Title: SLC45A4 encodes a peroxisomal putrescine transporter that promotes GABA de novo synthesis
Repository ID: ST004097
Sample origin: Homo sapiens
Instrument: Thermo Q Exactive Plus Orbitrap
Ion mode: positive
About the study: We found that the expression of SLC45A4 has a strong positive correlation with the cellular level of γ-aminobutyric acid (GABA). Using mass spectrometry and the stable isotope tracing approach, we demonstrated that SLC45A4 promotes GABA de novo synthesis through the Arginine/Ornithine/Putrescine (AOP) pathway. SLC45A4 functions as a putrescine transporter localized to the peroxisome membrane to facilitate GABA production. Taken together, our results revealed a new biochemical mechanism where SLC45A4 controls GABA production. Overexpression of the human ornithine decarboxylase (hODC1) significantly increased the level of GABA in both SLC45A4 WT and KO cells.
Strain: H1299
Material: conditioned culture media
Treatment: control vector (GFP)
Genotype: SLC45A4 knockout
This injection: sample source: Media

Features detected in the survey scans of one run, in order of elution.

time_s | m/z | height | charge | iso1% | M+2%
811 | 302.269 | 4.8e4 | - | - | -
811 | 227.176 | 4.7e4 | - | - | -
811 | 392.265 | 6.4e4 | - | - | -
811 | 296.101 | 4.6e4 | - | - | -
811 | 97.065 | 4.5e4 | - | - | -
812 | 243.065 | 5.0e4 | - | - | -
812 | 150.076 | 4.7e4 | - | - | -
812 | 206.129 | 4.2e4 | - | - | -
813 | 250.058 | 4.8e4 | - | - | -
813 | 127.062 | 4.4e4 | - | - | -
815 | 115.095 | 4.5e4 | - | - | -
816 | 327.201 | 4.3e4 | - | - | -
816 | 247.227 | 5.6e4 | - | - | -
816 | 150.113 | 4.4e4 | - | - | -
817 | 226.034 | 9.0e4 | - | - | -
818 | 166.098 | 4.8e4 | - | - | -
818 | 112.076 | 4.5e4 | - | - | -
818 | 309.218 | 4.5e4 | - | - | -
818 | 141.102 | 4.5e4 | - | - | -
819 | 151.087 | 4.9e4 | - | - | -
819 | 366.140 | 4.4e4 | - | - | -
821 | 174.149 | 5.7e4 | - | - | -
822 | 302.197 | 5.9e4 | - | - | -
822 | 222.149 | 5.1e4 | - | - | -
823 | 256.264 | 4.7e4 | - | - | -
823 | 226.144 | 7.1e4 | - | - | -
823 | 87.067 | 4.2e4 | - | - | -
824 | 167.107 | 4.8e4 | - | - | -
824 | 296.101 | 4.7e4 | - | - | -
825 | 228.123 | 5.1e4 | - | - | -
825 | 371.252 | 4.4e4 | - | - | -
825 | 214.984 | 1.1e5 | - | - | -
826 | 284.186 | 5.6e4 | - | - | -
826 | 155.076 | 5.1e4 | - | - | -
826 | 241.148 | 4.4e4 | - | - | -
827 | 266.174 | 4.4e4 | - | - | -
827 | 338.108 | 4.3e4 | - | - | -
828 | 154.123 | 5.0e4 | - | - | -
828 | 160.062 | 6.5e4 | - | - | -
828 | 178.073 | 4.7e4 | - | - | -
